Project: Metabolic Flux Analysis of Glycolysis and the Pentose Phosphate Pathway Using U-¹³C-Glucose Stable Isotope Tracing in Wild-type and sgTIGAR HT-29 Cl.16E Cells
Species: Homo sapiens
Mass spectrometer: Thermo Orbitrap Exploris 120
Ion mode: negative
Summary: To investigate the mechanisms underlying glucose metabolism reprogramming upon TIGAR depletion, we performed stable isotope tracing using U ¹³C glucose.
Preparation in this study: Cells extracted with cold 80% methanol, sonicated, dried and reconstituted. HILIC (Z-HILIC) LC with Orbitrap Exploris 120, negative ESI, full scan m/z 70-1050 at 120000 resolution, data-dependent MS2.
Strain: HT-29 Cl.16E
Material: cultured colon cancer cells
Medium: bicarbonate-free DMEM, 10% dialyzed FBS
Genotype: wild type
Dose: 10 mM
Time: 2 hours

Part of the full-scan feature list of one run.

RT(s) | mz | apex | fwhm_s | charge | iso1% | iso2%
336 | 134.895 | 7.9e5 | 4 | - | - | -
336 | 740.068 | 3.7e5 | 3 | 1 | 16 | -
336 | 558.064 | 3.2e5 | 2 | - | - | -
336 | 88.040 | 3.0e5 | 5 | - | - | -
336 | 716.080 | 3.0e5 | 3 | - | - | -
336 | 634.578 | 3.0e5 | 2 | 1 | 40 | 41
336 | 642.057 | 2.7e5 | 2 | 2 | 46 | -
336 | 136.892 | 2.7e5 | 4 | - | - | -
336 | 134.047 | 2.7e5 | 7 | - | - | -
336 | 323.029 | 2.4e5 | 2 | - | - | -
336 | 500.067 | 2.2e5 | 2 | - | - | -
336 | 645.569 | 2.1e5 | 2 | 2 | 116 | -
336 | 168.981 | 2.0e5 | 2 | - | - | -
336 | 949.610 | 1.7e5 | 2 | - | - | -
336 | 822.071 | 1.7e5 | 4 | - | - | -
336 | 201.026 | 1.7e6 | 5 | 1 | 16 | -
336 | 231.062 | 1.4e6 | 1 | 1 | 13 | 6
336 | 133.014 | 8.3e5 | 4 | - | - | -
336 | 160.025 | 8.0e5 | 1 | - | - | -
336 | 116.929 | 7.0e5 | 8 | - | - | -
336 | 710.061 | 6.5e5 | 3 | - | - | -
336 | 128.035 | 4.3e5 | 18 | - | - | -
336 | 167.046 | 3.8e5 | 1 | - | - | -
336 | 179.056 | 2.9e5 | 30 | - | - | -
336 | 102.020 | 2.2e5 | 2 | - | - | -
336 | 748.015 | 2.1e5 | 3 | - | - | -
336 | 116.035 | 1.7e5 | 2 | - | - | -
336 | 217.047 | 1.7e5 | 1 | - | - | -
336 | 83.025 | 1.7e5 | 16 | - | - | -
337 | 112.052 | 5.0e5 | 5 | - | - | -
337 | 146.966 | 9.7e5 | 1 | - | - | -
337 | 814.045 | 2.4e5 | 4 | - | - | -
337 | 300.049 | 7.9e5 | 3 | - | - | -
337 | 308.076 | 3.8e5 | 2 | - | - | -
337 | 306.069 | 2.4e5 | 2 | - | - | -
337 | 379.086 | 2.4e5 | 3 | 2 | 35 | -
337 | 203.023 | 2.2e5 | 4 | - | - | -
338 | 146.966 | 1.6e6 | 3 | - | - | -
338 | 340.043 | 6.7e5 | 2 | 1 | 16 | 7
338 | 317.058 | 2.4e5 | 2 | - | - | -
338 | 422.046 | 2.3e5 | 2 | 1 | 19 | 11
338 | 316.054 | 2.0e5 | 2 | - | - | -
338 | 143.991 | 4.5e5 | 3 | - | - | -
338 | 335.026 | 3.9e5 | 2 | - | - | -
339 | 174.041 | 3.0e5 | 1 | - | - | -
339 | 305.023 | 3.0e5 | 4 | - | - | -
339 | 131.035 | 2.0e5 | 2 | - | - | -
339 | 354.031 | 1.8e5 | 1 | - | - | -
340 | 168.043 | 8.7e5 | 2 | 1 | 4 | -
340 | 282.958 | 3.8e5 | 1 | - | - | -
340 | 85.029 | 3.4e5 | 1 | - | - | -
340 | 364.961 | 2.4e5 | 1 | - | - | -
340 | 101.024 | 2.1e5 | 2 | - | - | -
340 | 111.009 | 1.6e6 | 1 | - | - | -
340 | 193.026 | 1.5e6 | 1 | - | - | -
340 | 196.036 | 6.7e5 | 2 | - | - | -
340 | 160.025 | 6.1e5 | 1 | - | - | -
340 | 112.012 | 3.3e5 | 2 | - | - | -
340 | 116.026 | 2.8e5 | 1 | - | - | -
340 | 87.009 | 2.5e5 | 1 | - | - | -
340 | 116.035 | 2.0e5 | 1 | - | - | -
340 | 238.910 | 1.9e5 | 1 | - | - | -
340 | 114.019 | 1.8e5 | 2 | - | - | -
340 | 366.991 | 1.7e5 | 6 | - | - | -
340 | 168.981 | 3.3e5 | 2 | - | - | -
340 | 234.029 | 2.4e5 | 1 | - | - | -
340 | 74.025 | 1.7e5 | 2 | - | - | -
341 | 202.969 | 9.0e5 | 2 | - | - | -
341 | 426.013 | 9.0e5 | 1 | 1 | 20 | -
341 | 453.018 | 4.3e5 | 2 | - | - | -
341 | 336.069 | 2.6e5 | 2 | - | - | -
341 | 124.007 | 2.5e5 | 1 | - | - | -
341 | 136.007 | 1.9e5 | 1 | - | - | -
341 | 174.947 | 8.1e5 | 7 | - | - | -
341 | 397.890 | 5.6e5 | 5 | - | - | -
341 | 298.858 | 5.4e5 | 4 | - | - | -
341 | 416.850 | 4.9e5 | 5 | - | - | -
341 | 431.029 | 3.8e5 | 1 | - | - | -
341 | 428.856 | 2.4e5 | 4 | - | - | -
341 | 202.932 | 7.5e5 | 5 | - | - | -
341 | 330.879 | 6.7e5 | 4 | - | - | -
341 | 534.805 | 6.2e5 | 5 | - | - | -
341 | 556.787 | 4.7e5 | 5 | - | - | -
341 | 552.959 | 3.7e5 | 2 | - | - | -
341 | 550.995 | 2.0e5 | 1 | - | - | -
341 | 412.870 | 1.6e6 | 5 | - | - | -
341 | 393.109 | 5.7e5 | 3 | - | - | -
341 | 160.930 | 5.7e5 | 2 | - | - | -
341 | 398.908 | 3.1e5 | 4 | - | - | -
341 | 782.808 | 2.6e5 | 4 | - | - | -
341 | 296.882 | 2.4e5 | 5 | - | - | -
341 | 618.785 | 2.4e5 | 4 | - | - | -
341 | 388.944 | 2.2e5 | 2 | - | - | -
342 | 488.877 | 1.1e6 | 5 | - | - | -
342 | 586.854 | 8.2e5 | 4 | - | - | -
342 | 458.810 | 3.3e5 | 3 | - | - | -
342 | 218.933 | 3.0e5 | 4 | - | - | -
342 | 294.928 | 2.3e5 | 4 | - | - | -
342 | 201.071 | 1.3e6 | 3 | - | - | -
342 | 684.831 | 4.7e5 | 3 | - | - | -
342 | 706.813 | 4.4e5 | 4 | - | - | -
342 | 278.884 | 4.3e5 | 4 | - | - | -
342 | 275.045 | 4.3e5 | 2 | - | - | -
342 | 178.960 | 3.1e5 | 10 | - | - | -
342 | 606.986 | 2.5e5 | 4 | - | - | -
342 | 902.765 | 1.7e5 | 2 | - | - | -
342 | 338.989 | 4.6e5 | 6 | - | - | -
342 | 258.926 | 3.6e5 | 3 | - | - | -
342 | 676.745 | 3.3e5 | 3 | - | - | -
342 | 804.218 | 3.3e5 | 4 | - | - | -
342 | 300.909 | 2.9e5 | 5 | - | - | -
342 | 279.949 | 2.2e5 | 4 | - | - | -
342 | 296.895 | 1.3e6 | 6 | - | - | -
342 | 415.845 | 1.0e6 | 5 | - | - | -
342 | 196.951 | 9.9e5 | 5 | - | - | -
342 | 318.920 | 5.0e5 | 5 | - | - | -
342 | 521.983 | 5.0e5 | 3 | - | - | -
342 | 97.974 | 4.9e5 | 4 | - | - | -
342 | 178.973 | 4.6e5 | 8 | - | - | -
343 | 416.843 | 5.8e5 | 5 | - | - | -
343 | 654.764 | 4.7e5 | 2 | - | - | -
343 | 232.902 | 4.5e5 | 3 | - | - | -
343 | 608.836 | 4.4e5 | 5 | - | - | -
343 | 85.004 | 2.1e5 | 2 | - | - | -
343 | 260.939 | 6.9e5 | 3 | - | - | -
343 | 510.859 | 5.8e5 | 6 | - | - | -
343 | 194.941 | 4.1e5 | 5 | - | - | -
343 | 434.852 | 4.0e5 | 8 | - | - | -
343 | 518.845 | 3.2e5 | 5 | - | - | -
343 | 554.779 | 3.1e5 | 5 | - | - | -
343 | 532.829 | 2.7e5 | 8 | - | - | -
343 | 352.861 | 2.7e5 | 8 | - | - | -
343 | 316.910 | 2.5e5 | 5 | - | - | -
343 | 237.902 | 2.2e5 | 3 | - | - | -
344 | 178.884 | 1.8e6 | 4 | - | - | -
344 | 610.799 | 4.0e5 | 4 | - | - | -
344 | 804.790 | 3.0e5 | 4 | - | - | -
344 | 668.815 | 2.8e5 | 1 | - | - | -
344 | 774.722 | 2.6e5 | 5 | - | - | -
344 | 413.871 | 2.5e5 | 2 | - | - | -
344 | 259.022 | 2.3e5 | 2 | - | - | -
344 | 74.025 | 1.9e5 | 4 | - | - | -
344 | 652.756 | 1.8e5 | 4 | - | - | -
344 | 254.913 | 8.5e5 | 4 | - | - | -
344 | 116.072 | 3.0e5 | 2 | - | - | -
344 | 114.056 | 2.5e5 | 105 | - | - | -
344 | 641.090 | 2.1e5 | 3 | - | - | -
344 | 653.781 | 2.0e5 | 4 | - | - | -
344 | 717.804 | 2.0e5 | 3 | - | - | -
344 | 296.869 | 1.7e5 | 2 | - | - | -
344 | 191.020 | 1.5e6 | 4 | - | - | -
344 | 474.813 | 2.0e5 | 2 | - | - | -
344 | 464.968 | 1.8e5 | 6 | - | - | -
344 | 336.887 | 1.8e6 | 9 | - | - | -
344 | 826.772 | 3.7e5 | 4 | - | - | -
344 | 195.033 | 2.9e5 | 2 | - | - | -
344 | 335.879 | 2.4e5 | 3 | - | - | -
344 | 356.862 | 2.1e5 | 3 | - | - | -
344 | 276.861 | 1.8e5 | 4 | - | - | -
345 | 197.895 | 1.6e6 | 3 | 1 | 18 | -
345 | 152.986 | 7.1e5 | 2 | - | - | -
345 | 728.795 | 5.0e5 | 5 | - | - | -
345 | 234.029 | 4.5e5 | 2 | - | - | -
345 | 228.063 | 1.9e5 | 2 | - | - | -
345 | 752.741 | 1.8e5 | 3 | - | - | -
345 | 450.838 | 3.3e5 | 5 | - | - | -
345 | 581.828 | 2.7e5 | 2 | - | - | -
345 | 366.991 | 2.0e5 | 2 | - | - | -
345 | 434.864 | 1.9e6 | 8 | - | - | -
345 | 532.841 | 1.3e6 | 8 | - | - | -
345 | 179.884 | 3.4e5 | 6 | - | - | -
345 | 535.037 | 3.0e5 | 3 | - | - | -
345 | 585.077 | 2.1e5 | 2 | - | - | -
345 | 188.953 | 1.9e5 | 4 | - | - | -
345 | 194.900 | 7.8e5 | 4 | - | - | -
345 | 195.033 | 3.5e5 | 2 | - | - | -
345 | 540.054 | 3.0e5 | 2 | - | - | -
345 | 115.004 | 2.5e5 | 2 | - | - | -
345 | 679.805 | 1.9e5 | 4 | - | - | -
345 | 472.820 | 1.7e5 | 4 | - | - | -
346 | 630.818 | 8.9e5 | 6 | - | - | -
346 | 198.893 | 5.1e5 | 5 | - | - | -
346 | 192.023 | 1.9e5 | 3 | - | - | -
346 | 112.012 | 1.9e5 | 4 | - | - | -
346 | 135.021 | 2.1e5 | 2 | - | - | -
346 | 740.767 | 1.7e5 | 2 | - | - | -
346 | 290.088 | 1.1e6 | 2 | 1 | 12 | -
346 | 624.177 | 1.1e6 | 2 | 1 | 11 | -
346 | 293.098 | 9.6e5 | 2 | 1 | 10 | -
346 | 194.900 | 7.8e5 | 2 | - | - | -
346 | 322.044 | 6.2e5 | 2 | - | - | -
346 | 193.026 | 6.0e5 | 1 | - | - | -
346 | 750.777 | 5.0e5 | 4 | - | - | -
346 | 397.095 | 5.0e5 | 2 | 1 | 18 | -
346 | 265.148 | 4.2e5 | 5 | 1 | 18 | -
346 | 848.754 | 2.9e5 | 4 | - | - | -
346 | 299.118 | 2.6e5 | 2 | - | - | -
346 | 301.125 | 2.6e5 | 2 | - | - | -
346 | 621.167 | 2.5e5 | 2 | - | - | -
346 | 176.890 | 1.8e5 | 4 | - | - | -
347 | 622.170 | 9.2e5 | 2 | 1 | 29 | -
347 | 399.102 | 5.7e5 | 2 | - | - | -
347 | 641.809 | 2.6e5 | 3 | - | - | -
347 | 592.821 | 2.4e5 | 3 | - | - | -
347 | 733.099 | 2.0e5 | 2 | - | - | -
347 | 548.815 | 1.8e5 | 4 | - | - | -
347 | 166.975 | 3.4e5 | 2 | - | - | -
347 | 690.796 | 2.0e5 | 4 | - | - | -
347 | 736.109 | 1.7e5 | 2 | - | - | -
347 | 117.010 | 1.0e6 | 1 | - | - | -
347 | 652.800 | 7.0e5 | 6 | - | - | -
347 | 229.012 | 3.3e5 | 2 | - | - | -
347 | 202.969 | 2.6e5 | 4 | - | - | -
347 | 137.027 | 2.3e5 | 1 | - | - | -
347 | 570.797 | 1.9e5 | 5 | - | - | -
347 | 603.811 | 1.9e5 | 2 | - | - | -
347 | 554.823 | 9.2e5 | 5 | - | - | -
347 | 456.846 | 8.4e5 | 4 | - | - | -
347 | 318.877 | 8.0e5 | 9 | - | - | -
347 | 674.782 | 4.5e5 | 4 | - | - | -
347 | 772.759 | 4.4e5 | 4 | - | - | -
347 | 870.736 | 2.3e5 | 4 | - | - | -
347 | 794.742 | 1.8e5 | 2 | - | - | -
347 | 712.778 | 1.7e5 | 2 | - | - | -
348 | 296.983 | 2.5e5 | 4 | - | - | -
348 | 530.173 | 1.7e5 | 2 | - | - | -
348 | 118.014 | 1.2e6 | 1 | - | - | -
348 | 168.981 | 7.3e5 | 1 | - | - | -
348 | 238.977 | 4.7e5 | 2 | - | - | -
348 | 576.805 | 4.3e5 | 3 | - | - | -
348 | 247.032 | 3.7e5 | 2 | - | - | -
348 | 333.955 | 2.1e5 | 2 | - | - | -
348 | 279.035 | 2.0e5 | 2 | - | - | -
348 | 275.022 | 1.6e6 | 2 | 1 | 16 | -
348 | 277.028 | 9.7e5 | 2 | - | - | -
348 | 331.948 | 4.3e5 | 2 | - | - | -
348 | 278.032 | 4.3e5 | 2 | - | - | -
348 | 274.025 | 3.8e5 | 2 | - | - | -
348 | 174.988 | 2.3e5 | 7 | - | - | -
348 | 696.764 | 2.0e5 | 3 | - | - | -
348 | 402.995 | 1.9e6 | 2 | 1 | 11 | -
348 | 691.027 | 1.3e6 | 2 | 1 | 18 | 11
348 | 408.012 | 5.5e5 | 2 | 1 | 17 | 15
348 | 696.044 | 3.4e5 | 2 | - | - | -
348 | 713.009 | 3.1e5 | 2 | - | - | -
348 | 276.032 | 2.6e5 | 2 | - | - | -
348 | 789.005 | 2.0e5 | 2 | - | - | -
348 | 810.987 | 2.0e5 | 1 | - | - | -
349 | 593.050 | 9.1e5 | 2 | - | - | -
349 | 73.021 | 5.2e5 | 2 | - | - | -
349 | 119.017 | 3.5e5 | 2 | - | - | -
349 | 598.066 | 2.8e5 | 2 | - | - | -
349 | 323.029 | 2.7e5 | 2 | - | - | -
349 | 91.031 | 1.7e5 | 5 | - | - | -
349 | 141.017 | 1.7e6 | 6 | - | - | -
349 | 545.981 | 7.1e5 | 1 | 1 | 13 | -
349 | 568.058 | 5.5e5 | 2 | 1 | 38 | -
349 | 550.998 | 2.4e5 | 2 | 1 | 32 | -
349 | 645.900 | 2.2e5 | 1 | - | - | -
349 | 643.958 | 2.0e5 | 2 | - | - | -
349 | 525.941 | 1.7e5 | 1 | - | - | -
349 | 565.048 | 1.7e6 | 2 | 1 | 18 | 9
349 | 201.026 | 1.6e6 | 6 | - | - | -
349 | 575.081 | 1.3e6 | 2 | - | - | -
349 | 241.012 | 1.2e6 | 2 | 1 | 8 | -
349 | 427.964 | 4.5e5 | 2 | - | - | -
349 | 804.086 | 4.1e5 | 1 | - | - | -
349 | 547.923 | 3.7e5 | 1 | - | - | -
350 | 329.987 | 7.3e5 | 4 | - | - | -
350 | 73.021 | 6.7e5 | 4 | - | - | -
350 | 508.013 | 6.2e5 | 2 | 1 | 29 | -
350 | 448.004 | 6.0e5 | 2 | - | - | -
350 | 659.040 | 5.1e5 | 1 | 1 | 22 | -
350 | 453.021 | 3.4e5 | 2 | 1 | 22 | -
350 | 639.000 | 3.1e5 | 1 | - | - | -
350 | 664.057 | 2.5e5 | 1 | - | - | -
350 | 513.030 | 2.4e5 | 2 | 1 | 54 | -
350 | 405.982 | 2.2e5 | 4 | - | - | -
350 | 281.249 | 1.8e5 | 3 | - | - | -
350 | 89.024 | 1.1e6 | 4 | 1 | 14 | -
350 | 429.032 | 6.0e5 | 2 | - | - | -
350 | 150.971 | 4.2e5 | 2 | - | - | -
350 | 850.036 | 2.7e5 | 1 | - | - | -
350 | 848.094 | 2.1e5 | 2 | - | - | -
350 | 111.009 | 1.4e6 | 1 | - | - | -
350 | 137.028 | 8.8e5 | 7 | 1 | 8 | -
350 | 637.058 | 6.7e5 | 2 | - | - | -
350 | 430.036 | 6.3e5 | 2 | - | - | -
350 | 119.017 | 3.7e5 | 3 | - | - | -
350 | 409.954 | 3.3e5 | 3 | - | - | -
350 | 88.040 | 2.9e5 | 12 | - | - | -
350 | 642.075 | 2.8e5 | 2 | 1 | 31 | -
350 | 158.925 | 1.8e6 | 2 | - | - | -
350 | 198.918 | 9.9e5 | 2 | - | - | -
350 | 308.005 | 8.9e5 | 3 | 1 | 8 | -
350 | 195.033 | 6.0e5 | 1 | - | - | -
350 | 87.009 | 4.5e5 | 8 | - | - | -
350 | 377.034 | 3.4e5 | 3 | - | - | -
350 | 211.026 | 2.1e5 | 2 | - | - | -
351 | 519.041 | 1.6e6 | 2 | 1 | 7 | -
351 | 501.031 | 1.5e6 | 2 | 1 | 8 | -
351 | 443.046 | 1.3e6 | 3 | 1 | 9 | -
351 | 112.052 | 1.1e6 | 1 | 1 | 9 | -
351 | 730.077 | 9.3e5 | 2 | - | - | -
351 | 311.977 | 9.3e5 | 2 | - | - | -
351 | 72.993 | 7.6e5 | 6 | 1 | 12 | 19
351 | 941.113 | 5.1e5 | 2 | 1 | 30 | -
351 | 403.054 | 4.8e5 | 2 | - | - | -
351 | 200.947 | 4.1e5 | 2 | - | - | -
351 | 271.984 | 3.9e5 | 2 | - | - | -
351 | 614.089 | 3.5e5 | 2 | - | - | -
351 | 387.972 | 3.4e5 | 2 | - | - | -
351 | 102.970 | 3.1e5 | 2 | - | - | -
351 | 116.026 | 3.0e5 | 5 | - | - | -
351 | 1008.633 | 2.9e5 | 1 | - | - | -
351 | 274.008 | 2.5e5 | 2 | - | - | -
351 | 892.124 | 2.3e5 | 1 | - | - | -
351 | 997.642 | 2.1e5 | 1 | - | - | -
351 | 170.977 | 2.1e5 | 3 | - | - | -
351 | 70.234 | 2.0e5 | 2 | - | - | -
351 | 195.992 | 1.7e5 | 3 | - | - | -
351 | 232.010 | 1.9e6 | 3 | 1 | 6 | -
351 | 865.118 | 1.5e6 | 2 | 1 | 19 | -
351 | 654.082 | 1.4e6 | 2 | 1 | 14 | -
351 | 135.019 | 3.5e5 | 3 | - | - | -
351 | 755.075 | 2.8e5 | 3 | - | - | -
351 | 476.078 | 2.6e5 | 2 | - | - | -
351 | 712.067 | 2.0e5 | 2 | - | - | -
351 | 952.104 | 2.0e5 | 2 | - | - | -
351 | 963.095 | 4.8e5 | 2 | 1 | 37 | -
351 | 259.022 | 4.4e5 | 2 | - | - | -
351 | 676.064 | 3.4e5 | 2 | - | - | -
351 | 523.012 | 3.3e5 | 3 | - | - | -
351 | 752.060 | 7.9e5 | 3 | 1 | 15 | -
351 | 197.040 | 6.0e5 | 4 | - | - | -
351 | 244.997 | 3.0e5 | 2 | - | - | -
351 | 887.100 | 2.2e5 | 2 | - | - | -
351 | 364.968 | 1.7e5 | 3 | - | - | -
352 | 112.052 | 1.5e6 | 2 | 1 | 6 | -
352 | 89.024 | 7.9e5 | 5 | - | - | -
352 | 541.023 | 7.1e5 | 4 | - | - | -
352 | 985.076 | 3.3e5 | 2 | - | - | -
352 | 774.042 | 3.2e5 | 3 | 1 | 27 | -
352 | 300.866 | 2.3e5 | 4 | - | - | -
352 | 116.007 | 5.9e5 | 8 | - | - | -
352 | 113.015 | 3.8e5 | 3 | - | - | -
352 | 563.005 | 3.8e5 | 2 | - | - | -
352 | 872.018 | 3.3e5 | 1 | 1 | 17 | -
352 | 203.023 | 2.3e5 | 6 | - | - | -
352 | 497.102 | 2.0e5 | 2 | - | - | -
352 | 969.994 | 1.7e5 | 1 | - | - | -
352 | 196.895 | 1.8e6 | 4 | - | - | -
352 | 196.036 | 7.4e5 | 5 | - | - | -
352 | 351.969 | 4.8e5 | 2 | - | - | -
352 | 660.983 | 4.1e5 | 1 | - | - | -
352 | 427.964 | 2.7e5 | 2 | - | - | -
352 | 296.895 | 2.6e5 | 2 | - | - | -
352 | 758.960 | 2.3e5 | 1 | - | - | -
352 | 129.019 | 2.2e5 | 3 | - | - | -
352 | 894.000 | 1.7e5 | 2 | - | - | -
352 | 682.965 | 1.7e5 | 2 | - | - | -
352 | 195.033 | 6.9e5 | 2 | - | - | -
352 | 318.877 | 5.2e5 | 5 | - | - | -
352 | 547.923 | 3.3e5 | 2 | - | - | -
352 | 449.946 | 2.4e5 | 2 | - | - | -
352 | 471.928 | 2.4e5 | 2 | - | - | -
353 | 193.026 | 1.6e6 | 5 | 1 | 19 | -
353 | 114.019 | 2.5e5 | 5 | - | - | -
353 | 667.883 | 2.1e5 | 2 | - | - | -
353 | 569.905 | 2.0e5 | 2 | - | - | -
353 | 111.009 | 1.7e6 | 3 | - | - | -
353 | 216.928 | 4.2e5 | 6 | - | - | -
353 | 331.948 | 2.3e5 | 4 | - | - | -
353 | 176.936 | 8.1e5 | 2 | - | - | -
353 | 219.062 | 3.4e5 | 2 | 1 | 17 | -
353 | 121.030 | 1.9e5 | 2 | - | - | -
353 | 314.905 | 1.7e5 | 4 | - | - | -
354 | 112.052 | 1.3e6 | 3 | - | - | -
354 | 467.091 | 1.0e6 | 2 | 1 | 16 | 28
354 | 456.846 | 4.1e5 | 5 | - | - | -
354 | 129.019 | 3.6e5 | 1 | - | - | -
354 | 85.029 | 3.6e5 | 2 | - | - | -
354 | 175.016 | 3.2e5 | 2 | - | - | -
354 | 154.966 | 2.2e5 | 4 | - | - | -
354 | 340.859 | 1.7e5 | 6 | - | - | -
354 | 576.805 | 2.5e5 | 5 | - | - | -
354 | 149.009 | 2.5e5 | 2 | - | - | -
354 | 112.012 | 5.5e5 | 5 | - | - | -
354 | 336.887 | 4.1e5 | 5 | - | - | -
354 | 165.019 | 4.1e5 | 2 | 1 | 9 | -
354 | 131.026 | 3.3e5 | 1 | - | - | -
354 | 238.910 | 2.4e5 | 6 | - | - | -
354 | 478.828 | 2.0e5 | 6 | - | - | -
355 | 260.892 | 3.0e5 | 6 | - | - | -
355 | 121.030 | 2.9e5 | 1 | - | - | -
355 | 88.040 | 6.9e5 | 1 | - | - | -
355 | 203.023 | 2.7e5 | 4 | - | - | -
356 | 265.043 | 1.7e6 | 3 | - | - | -
356 | 112.012 | 1.2e6 | 2 | - | - | -
356 | 385.001 | 2.0e5 | 3 | - | - | -
